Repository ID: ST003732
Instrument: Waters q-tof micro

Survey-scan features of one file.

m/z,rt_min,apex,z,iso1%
850.669,6.01,5.4e3,1,66
802.690,6.01,2.0e3,-,-
690.641,6.01,1.9e3,1,47
704.668,6.01,8.1e3,1,50
808.626,6.01,5.0e3,-,-
882.695,6.02,2.6e3,-,-
785.618,6.02,2.2e3,-,-
947.727,6.02,1.9e3,-,-
809.619,6.02,2.0e3,-,-
673.521,6.02,1.5e3,-,-
801.655,6.03,7.2e3,-,-
883.700,6.03,1.4e3,-,-
944.710,6.03,5.9e3,1,69
812.674,6.04,3.7e3,-,-
946.722,6.04,3.2e3,-,-
972.738,6.04,2.2e3,1,60
644.594,6.04,1.9e3,-,-
849.674,6.04,4.8e3,-,-
711.532,6.04,4.2e3,1,49
695.553,6.04,3.0e3,-,-
696.566,6.04,1.8e3,-,-
721.507,6.04,3.2e3,-,-
841.709,6.04,2.6e3,-,-
824.670,6.06,3.3e3,-,-
878.701,6.06,1.0e4,1,53
920.708,6.06,4.3e3,-,-
805.659,6.06,2.5e3,-,-
642.580,6.06,2.3e3,1,40
812.665,6.06,1.5e3,-,-
658.560,6.06,1.5e3,-,-
149.024,6.06,4.3e3,1,10
686.586,6.06,2.0e3,-,-
900.678,6.06,1.5e3,-,-
670.610,6.07,3.4e3,1,45
593.599,6.08,3.8e3,1,37
921.714,6.08,2.3e3,-,-
615.582,6.08,1.5e3,-,-
918.695,6.08,4.0e3,1,59
666.640,6.08,2.6e3,-,-
826.625,6.08,2.5e3,-,-
596.599,6.08,2.4e3,1,44
841.718,6.08,1.6e3,-,-
774.641,6.08,1.5e3,-,-
685.519,6.08,3.8e3,-,-
669.543,6.08,2.9e3,1,38
840.628,6.08,2.4e3,-,-
848.684,6.08,2.1e3,-,-
777.416,6.08,1.5e3,-,-
830.686,6.09,2.2e3,-,-
890.650,6.09,1.4e3,-,-
874.667,6.09,4.4e3,1,48
752.409,6.09,4.0e3,-,-
891.661,6.09,2.8e3,-,-
664.589,6.09,2.2e3,-,-
686.522,6.09,1.9e3,-,-
672.570,6.10,5.0e3,1,40
634.612,6.10,3.7e3,1,52
891.647,6.10,2.4e3,1,84
839.640,6.10,2.4e3,-,-
849.688,6.10,2.4e3,-,-
616.606,6.10,6.8e3,1,44
656.594,6.10,5.2e3,-,-
848.694,6.10,2.0e3,-,-
184.073,6.10,1.4e3,-,-
835.674,6.10,4.2e3,1,37
826.650,6.10,4.0e3,-,-
657.594,6.10,3.8e3,1,30
692.668,6.11,3.9e3,1,50
814.698,6.11,3.6e3,-,-
894.692,6.11,3.3e3,1,53
844.652,6.11,2.2e3,1,63
860.718,6.11,1.7e3,1,42
678.649,6.11,1.6e3,-,-
761.589,6.11,1.5e3,-,-
841.645,6.11,1.4e3,-,-
812.698,6.11,1.1e4,-,-
798.636,6.11,5.0e3,1,34
736.548,6.11,1.5e3,-,-
650.642,6.11,3.5e3,1,52
695.538,6.11,2.4e3,1,43
830.681,6.11,2.4e3,-,-
815.632,6.11,1.8e3,-,-
829.692,6.12,1.0e4,1,34
850.662,6.12,3.3e3,1,55
840.579,6.12,1.7e3,1,48
758.619,6.12,1.6e3,-,-
786.604,6.12,1.4e3,-,-
721.509,6.12,3.7e3,1,61
791.565,6.12,2.3e3,1,35
779.680,6.12,1.6e3,-,-
784.623,6.13,4.1e3,-,-
657.577,6.13,1.8e3,-,-
814.633,6.13,4.3e3,-,-
788.616,6.13,2.4e3,1,53
712.396,6.13,1.5e3,-,-
648.627,6.13,6.2e3,1,54
890.703,6.13,1.6e3,1,48
840.594,6.14,1.7e3,-,-
760.577,6.14,1.5e3,-,-
709.383,6.14,8.0e3,1,44
808.622,6.14,6.8e3,-,-
686.586,6.14,2.9e3,1,52
670.611,6.15,3.7e3,1,56
810.649,6.15,1.8e3,-,-
709.515,6.15,1.4e3,-,-
808.661,6.15,4.3e3,-,-
787.683,6.15,1.8e3,1,40
777.422,6.15,1.5e3,1,51
758.608,6.15,9.8e3,1,46
750.409,6.15,8.1e3,1,48
563.542,6.15,6.1e3,1,45
672.578,6.15,2.2e3,-,-
604.537,6.16,5.3e3,-,-
809.619,6.16,2.2e3,-,-
581.553,6.16,5.4e3,1,44
620.515,6.16,3.7e3,-,-
786.682,6.16,3.5e3,-,-
780.592,6.16,1.7e3,-,-
946.728,6.16,5.1e3,1,59
616.601,6.16,2.0e3,-,-
824.678,6.17,2.6e3,-,-
753.414,6.17,2.4e3,-,-
791.562,6.17,1.8e3,-,-
854.703,6.17,1.7e3,-,-
788.618,6.17,3.1e3,-,-
708.503,6.17,2.2e3,-,-
774.634,6.17,1.6e3,1,50
593.491,6.18,5.0e3,1,39
1158.066,6.18,2.1e3,1,63
878.665,6.18,2.1e3,-,-
1048.774,6.18,1.7e3,1,92
673.568,6.18,1.5e3,-,-
1132.052,6.18,2.6e3,1,88
555.535,6.18,6.5e3,1,40
785.630,6.18,1.6e3,-,-
537.525,6.19,1.1e4,1,40
313.275,6.19,1.0e4,1,27
791.573,6.19,1.6e3,-,-
708.512,6.19,2.7e3,-,-
1200.075,6.19,1.8e3,-,-
642.590,6.19,1.6e3,-,-
942.698,6.19,1.4e3,1,73
732.589,6.19,3.9e3,1,37
671.560,6.20,8.3e3,1,53
605.552,6.20,7.1e3,-,-
687.533,6.20,6.9e3,1,40
666.605,6.20,5.1e3,1,53
367.323,6.20,3.8e3,1,27
852.692,6.20,3.7e3,1,40
836.654,6.20,2.0e3,-,-
866.665,6.21,1.1e4,1,53
830.710,6.21,5.3e3,1,37
876.655,6.21,4.1e3,1,58
663.519,6.21,2.6e3,1,38
902.734,6.21,2.1e3,-,-
882.641,6.21,2.0e3,1,52
646.548,6.21,1.1e4,-,-
798.684,6.21,6.8e3,1,53
780.674,6.21,3.2e3,-,-
668.620,6.21,3.0e3,-,-
836.640,6.21,2.5e3,-,-
623.560,6.21,2.2e3,-,-
934.651,6.21,2.1e3,-,-
654.614,6.21,1.8e3,-,-
960.669,6.21,1.6e3,-,-
632.635,6.21,4.4e3,-,-
606.555,6.21,3.0e3,-,-
928.753,6.21,2.3e3,1,57
338.341,6.21,2.2e3,-,-
690.686,6.21,1.7e3,-,-
658.607,6.21,1.4e3,-,-
614.574,6.23,1.1e4,1,40
579.536,6.23,1.1e4,1,44
662.522,6.23,7.7e3,-,-
339.291,6.23,4.9e3,-,-
852.676,6.23,2.1e3,-,-
827.698,6.23,1.7e3,-,-
894.696,6.23,1.1e4,1,58
341.306,6.23,1.1e4,1,24
854.706,6.23,2.8e3,-,-
597.548,6.23,1.7e3,-,-
760.617,6.24,4.3e3,1,42
918.695,6.24,2.7e3,1,51
1075.802,6.24,2.0e3,-,-
670.607,6.24,1.7e3,1,51
772.274,6.24,3.2e3,-,-
773.276,6.24,2.8e3,-,-
879.696,6.24,2.2e3,-,-
916.674,6.24,1.5e3,-,-
615.572,6.25,2.4e3,-,-
1074.794,6.25,2.3e3,-,-
774.275,6.25,2.3e3,1,57
791.565,6.25,1.9e3,-,-
863.701,6.25,6.7e3,1,54
996.733,6.25,2.0e3,1,38
636.628,6.25,1.8e3,-,-
734.602,6.25,1.6e3,-,-
803.701,6.26,6.3e3,1,46
910.642,6.26,4.9e3,-,-
974.751,6.26,5.6e3,1,59
